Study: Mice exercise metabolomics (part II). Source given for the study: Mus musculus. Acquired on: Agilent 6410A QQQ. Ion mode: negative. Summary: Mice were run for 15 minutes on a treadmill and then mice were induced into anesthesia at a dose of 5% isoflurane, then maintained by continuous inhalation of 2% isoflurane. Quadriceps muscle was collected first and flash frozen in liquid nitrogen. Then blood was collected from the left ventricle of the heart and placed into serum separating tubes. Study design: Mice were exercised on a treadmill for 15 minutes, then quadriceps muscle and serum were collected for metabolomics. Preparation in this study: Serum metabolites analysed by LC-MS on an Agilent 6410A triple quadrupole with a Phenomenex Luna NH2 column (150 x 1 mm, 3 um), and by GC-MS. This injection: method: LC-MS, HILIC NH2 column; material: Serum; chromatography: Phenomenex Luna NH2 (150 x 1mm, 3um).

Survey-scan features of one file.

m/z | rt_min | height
132.941 | 21.32 | 1.1e3
194.908 | 21.34 | 1.2e3
276.935 | 21.34 | 8.6e2
487.285 | 21.37 | 1.6e3
116.965 | 21.39 | 8.0e2
233.927 | 21.40 | 3.7e3
312.910 | 21.42 | 3.1e3
173.961 | 21.47 | 2.2e3
259.925 | 21.47 | 1.3e3
503.278 | 21.47 | 1.1e3
197.811 | 21.49 | 2.1e3
332.918 | 21.49 | 1.0e3
176.050 | 21.49 | 9.7e2
396.868 | 21.52 | 2.0e3
311.909 | 21.52 | 1.0e3
290.909 | 21.52 | 8.1e2
115.079 | 21.52 | 7.8e2
196.906 | 21.54 | 1.2e3
289.914 | 21.54 | 9.3e2
247.044 | 21.55 | 2.8e3
257.926 | 21.55 | 1.4e3
347.041 | 21.55 | 1.3e3
489.280 | 21.55 | 8.6e2
197.809 | 21.59 | 1.9e3
249.039 | 21.59 | 1.4e3
134.897 | 21.59 | 8.8e2
505.990 | 21.60 | 2.8e3
248.975 | 21.62 | 1.3e3
294.994 | 21.62 | 8.0e2
59.017 | 21.64 | 1.1e3
272.888 | 21.64 | 9.3e2
285.103 | 21.64 | 8.2e2
157.126 | 21.65 | 1.3e3
268.903 | 21.65 | 7.9e2
257.820 | 21.69 | 1.1e3
313.910 | 21.69 | 9.7e2
330.921 | 21.70 | 2.2e3
194.913 | 21.70 | 1.5e3
191.021 | 21.72 | 2.3e3
199.806 | 21.72 | 1.0e3
337.902 | 21.75 | 1.4e3
255.824 | 21.75 | 1.2e3
372.974 | 21.75 | 1.1e3
156.948 | 21.75 | 8.0e2
299.821 | 21.77 | 9.9e2
198.959 | 21.82 | 9.0e2
193.058 | 21.82 | 7.8e2
214.915 | 21.84 | 1.7e3
259.923 | 21.85 | 1.1e3
260.922 | 21.87 | 9.8e2
314.907 | 21.90 | 1.7e3
474.842 | 21.92 | 9.5e2
255.233 | 21.94 | 2.8e3
209.935 | 21.94 | 1.6e3
196.905 | 21.94 | 1.3e3
134.895 | 21.94 | 9.2e2
212.928 | 21.94 | 8.0e2
283.267 | 21.95 | 1.5e3
311.909 | 21.95 | 1.3e3
257.924 | 21.97 | 1.4e3
194.909 | 21.97 | 1.3e3
339.040 | 21.99 | 8.3e2
332.920 | 22.00 | 1.1e3
311.914 | 22.00 | 1.0e3
297.825 | 22.04 | 1.2e3
285.100 | 22.04 | 9.7e2
214.920 | 22.07 | 1.3e3
338.900 | 22.07 | 1.2e3
208.073 | 22.07 | 8.6e2
314.912 | 22.09 | 1.4e3
156.950 | 22.09 | 8.5e2
347.046 | 22.10 | 8.3e2
257.821 | 22.12 | 1.2e3
487.282 | 22.14 | 1.1e3
310.904 | 22.15 | 2.1e3
335.904 | 22.15 | 1.5e3
162.842 | 22.15 | 1.4e3
259.921 | 22.15 | 1.1e3
289.909 | 22.15 | 8.7e2
173.959 | 22.17 | 2.2e3
249.037 | 22.17 | 1.5e3
214.915 | 22.17 | 1.4e3
313.911 | 22.19 | 9.4e2
194.906 | 22.20 | 1.4e3
261.059 | 22.22 | 9.5e2
290.908 | 22.22 | 7.8e2
249.041 | 22.24 | 1.2e3
276.932 | 22.24 | 9.0e2
233.927 | 22.25 | 3.4e3
248.976 | 22.25 | 1.2e3
311.910 | 22.25 | 1.1e3
197.812 | 22.27 | 1.4e3
246.893 | 22.27 | 8.1e2
214.919 | 22.29 | 1.9e3
313.914 | 22.29 | 9.2e2
294.994 | 22.30 | 9.0e2
199.806 | 22.32 | 1.0e3
247.045 | 22.34 | 2.6e3
311.915 | 22.34 | 1.2e3
347.041 | 22.34 | 8.2e2
257.927 | 22.35 | 1.7e3
335.903 | 22.35 | 1.5e3
196.908 | 22.35 | 1.4e3
283.270 | 22.35 | 1.3e3
297.827 | 22.35 | 1.2e3
116.965 | 22.35 | 1.1e3
487.288 | 22.35 | 8.9e2
397.870 | 22.35 | 8.5e2
274.886 | 22.37 | 1.0e3
257.825 | 22.37 | 9.5e2
191.024 | 22.39 | 1.7e3
176.049 | 22.39 | 1.0e3
289.914 | 22.39 | 9.7e2
249.037 | 22.40 | 1.4e3
160.847 | 22.40 | 1.3e3
440.873 | 22.40 | 1.2e3
155.952 | 22.40 | 1.1e3
474.847 | 22.40 | 1.0e3
136.939 | 22.42 | 3.0e3
276.935 | 22.44 | 1.0e3
197.808 | 22.47 | 1.6e3
283.265 | 22.47 | 1.4e3
311.909 | 22.47 | 1.2e3
191.020 | 22.49 | 1.5e3
194.910 | 22.49 | 1.3e3
176.046 | 22.49 | 1.1e3
162.840 | 22.49 | 1.1e3
297.824 | 22.49 | 1.0e3
247.042 | 22.50 | 2.5e3
487.285 | 22.50 | 1.0e3
396.866 | 22.54 | 2.4e3
256.238 | 22.54 | 7.9e2
372.971 | 22.55 | 1.1e3
347.039 | 22.55 | 9.3e2
199.806 | 22.55 | 8.6e2
261.057 | 22.55 | 7.9e2
233.926 | 22.57 | 2.9e3
157.125 | 22.57 | 1.2e3
338.896 | 22.57 | 1.2e3
272.889 | 22.59 | 1.0e3
312.909 | 22.60 | 3.8e3
285.103 | 22.64 | 9.1e2
283.267 | 22.65 | 1.5e3
214.920 | 22.65 | 1.5e3
299.824 | 22.65 | 9.8e2
257.826 | 22.65 | 9.7e2
364.892 | 22.67 | 2.4e3
174.956 | 22.67 | 2.1e3
338.902 | 22.67 | 1.3e3
442.874 | 22.67 | 8.8e2
197.813 | 22.69 | 1.7e3
195.815 | 22.69 | 1.2e3
297.827 | 22.69 | 1.1e3
132.939 | 22.69 | 9.7e2
397.867 | 22.69 | 9.1e2
255.235 | 22.70 | 2.7e3
313.912 | 22.72 | 1.2e3
259.926 | 22.74 | 1.2e3
198.957 | 22.74 | 1.1e3
257.928 | 22.77 | 1.7e3
209.937 | 22.77 | 1.6e3
196.905 | 22.77 | 1.3e3
259.922 | 22.77 | 1.2e3
364.895 | 22.79 | 2.4e3
518.852 | 22.79 | 1.1e3
331.925 | 22.79 | 8.0e2
191.022 | 22.80 | 1.6e3
255.825 | 22.80 | 1.4e3
474.844 | 22.80 | 1.3e3
260.921 | 22.80 | 1.0e3
276.934 | 22.80 | 9.0e2
261.061 | 22.82 | 9.9e2
372.977 | 22.84 | 1.5e3
558.071 | 22.84 | 1.0e3
997.013 | 22.85 | 9.8e2
247.045 | 22.89 | 2.6e3
209.936 | 22.89 | 1.3e3
306.077 | 22.90 | 2.3e3
272.884 | 22.90 | 1.4e3
176.049 | 22.90 | 1.3e3
274.883 | 22.90 | 9.6e2
249.040 | 22.92 | 1.4e3
155.949 | 22.92 | 1.1e3
442.869 | 22.92 | 9.2e2
162.839 | 22.95 | 1.2e3
314.908 | 22.97 | 1.7e3
197.810 | 22.97 | 1.6e3
272.888 | 22.97 | 1.3e3
414.877 | 22.97 | 9.8e2
292.898 | 22.99 | 2.8e3
276.935 | 22.99 | 1.2e3
257.823 | 22.99 | 9.1e2
176.053 | 23.00 | 1.1e3
260.926 | 23.00 | 9.2e2
347.042 | 23.00 | 8.5e2
518.855 | 23.02 | 8.1e2
314.906 | 23.04 | 1.6e3
248.974 | 23.04 | 1.4e3
143.110 | 23.04 | 8.4e2
289.914 | 23.04 | 8.2e2
